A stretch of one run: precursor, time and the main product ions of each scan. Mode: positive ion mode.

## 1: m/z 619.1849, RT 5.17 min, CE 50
TOP: 501.1411, 560.1611
HIGH: 500.1493
MID: 498.1490, 499.1470, 486.1322, 485.1125
LOW: 559.1685, 147.1631, 141.1769

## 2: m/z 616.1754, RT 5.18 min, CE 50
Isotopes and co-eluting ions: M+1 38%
TOP: 616.1755
HIGH: 557.1625, 498.1494, 497.1415
MID: 483.1262
LOW: 482.1186, 468.1021, 496.1339, 467.0950, 481.1084, 469.1101, 471.1255, 484.1326

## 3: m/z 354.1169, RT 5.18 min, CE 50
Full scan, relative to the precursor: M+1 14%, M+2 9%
TOP: 354.1146, 94.5707, 94.5153, 70.4966, 142.6990

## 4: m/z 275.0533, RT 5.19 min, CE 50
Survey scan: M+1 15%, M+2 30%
TOP: 73.7355, 208.0968, 228.4323, 84.7627, 95.4081
HIGH: 56.9196

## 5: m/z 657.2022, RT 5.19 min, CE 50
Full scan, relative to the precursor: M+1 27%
TOP: 303.5901, 125.3100, 431.0886, 271.7216, 383.1006, 117.2204, 100.5196

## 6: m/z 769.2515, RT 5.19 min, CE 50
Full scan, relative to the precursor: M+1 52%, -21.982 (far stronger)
TOP: 521.1392
HIGH: 594.1677, 656.1748
MID: 638.1600

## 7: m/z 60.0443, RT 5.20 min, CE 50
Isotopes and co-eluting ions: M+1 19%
TOP: 60.0443
HIGH: 43.0178
LOW: 42.0338

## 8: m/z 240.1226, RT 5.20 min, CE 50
TOP: 58.0653, 59.0731
HIGH: 240.1212, 205.8700, 223.8131

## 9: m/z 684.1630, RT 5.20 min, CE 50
TOP: 316.8946, 565.5374, 158.0623, 81.0359

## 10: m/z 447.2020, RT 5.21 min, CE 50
TOP: 226.1128, 86.0960
HIGH: 153.8656, 137.5859, 74.2228, 224.5413, 71.6264

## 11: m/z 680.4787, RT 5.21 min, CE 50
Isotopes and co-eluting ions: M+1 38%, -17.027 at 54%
TOP: 134.8438, 312.8776, 201.5055, 85.6711

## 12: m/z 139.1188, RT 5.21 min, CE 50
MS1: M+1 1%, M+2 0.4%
TOP: 92.1101
MID: 47.0531
LOW: 139.1192, 46.0642

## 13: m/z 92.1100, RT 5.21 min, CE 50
TOP: 47.0532, 92.1102, 46.0642
MID: 44.0486

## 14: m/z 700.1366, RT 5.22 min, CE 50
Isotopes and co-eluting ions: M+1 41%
TOP: 186.0547, 95.1000, 692.3452, 147.8686

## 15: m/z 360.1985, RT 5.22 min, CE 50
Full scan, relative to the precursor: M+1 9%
TOP: 91.0543
HIGH: 84.0440, 94.1737, 193.4343, 50.5991, 106.3727

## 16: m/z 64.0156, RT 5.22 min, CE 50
TOP: 40.4590

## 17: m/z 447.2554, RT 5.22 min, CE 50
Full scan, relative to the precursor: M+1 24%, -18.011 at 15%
TOP: 226.1124
HIGH: 255.2301, 286.7549, 99.8532, 85.0575, 94.1321

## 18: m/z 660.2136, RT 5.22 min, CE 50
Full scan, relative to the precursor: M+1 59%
TOP: 616.1732
HIGH: 557.1636, 498.1531, 497.1417
MID: 496.4823

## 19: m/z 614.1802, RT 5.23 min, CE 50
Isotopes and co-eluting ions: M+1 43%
TOP: 614.1801, 496.1546, 555.1671
HIGH: 495.1479
MID: 481.1301
LOW: 494.1428, 466.1079, 480.1241, 479.1147, 465.1031, 467.1100, 234.9541, 480.2787, 302.3749

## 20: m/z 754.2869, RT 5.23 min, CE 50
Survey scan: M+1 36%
TOP: 616.1765
HIGH: 498.1524, 557.1600, 497.1404
MID: 95.0068, 413.7086, 80.9885

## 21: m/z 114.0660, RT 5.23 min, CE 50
TOP: 114.0657, 44.0494

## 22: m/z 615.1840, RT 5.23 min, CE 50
TOP: 615.1841, 556.1716, 497.1555
HIGH: 496.1514
MID: 498.1480, 482.1324, 557.1672, 481.1255
LOW: 264.9673, 66.9334

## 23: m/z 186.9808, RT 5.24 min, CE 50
TOP: 119.9749, 43.4109, 81.2704, 86.1232, 142.9902, 67.8615, 69.3590

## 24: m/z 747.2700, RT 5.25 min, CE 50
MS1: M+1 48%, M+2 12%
TOP: 616.1761, 557.1626
HIGH: 498.1497, 497.1421
MID: 483.1273
LOW: 482.1168, 468.1025, 498.0559, 657.2050

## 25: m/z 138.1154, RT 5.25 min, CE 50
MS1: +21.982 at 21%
TOP: 91.1068
HIGH: 92.1105
MID: 47.0533, 91.1136

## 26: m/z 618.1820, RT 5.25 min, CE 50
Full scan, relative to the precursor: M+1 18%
TOP: 501.1393, 560.1581
HIGH: 500.1494
MID: 499.1484, 559.1617, 498.1454, 331.7567
LOW: 486.1330, 484.1319, 421.4608, 95.0667

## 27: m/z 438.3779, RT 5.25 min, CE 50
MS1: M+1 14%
TOP: 89.0594, 325.1057
HIGH: 111.8049, 346.6155, 203.2498, 166.6995, 57.8179, 90.4624

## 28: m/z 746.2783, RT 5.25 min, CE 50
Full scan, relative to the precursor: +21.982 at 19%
TOP: 615.1834, 496.1518, 556.1718
HIGH: 231.8120, 221.8364, 161.1382, 136.1505

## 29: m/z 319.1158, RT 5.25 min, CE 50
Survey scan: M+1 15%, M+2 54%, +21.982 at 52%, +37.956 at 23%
TOP: 219.1611, 101.8552, 77.9434, 137.0820

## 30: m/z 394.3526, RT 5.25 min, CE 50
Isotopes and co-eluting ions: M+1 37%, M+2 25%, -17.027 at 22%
TOP: 287.2445, 52.1904, 230.0839, 192.8955, 290.5162, 206.3637, 63.5806

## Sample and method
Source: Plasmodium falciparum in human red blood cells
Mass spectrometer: Thermo Orbitrap Exploris 240
Health: infected
Material: red blood cells
Dose: 41 µM
Strain: PfD7-GFP
Time: 12 h
Run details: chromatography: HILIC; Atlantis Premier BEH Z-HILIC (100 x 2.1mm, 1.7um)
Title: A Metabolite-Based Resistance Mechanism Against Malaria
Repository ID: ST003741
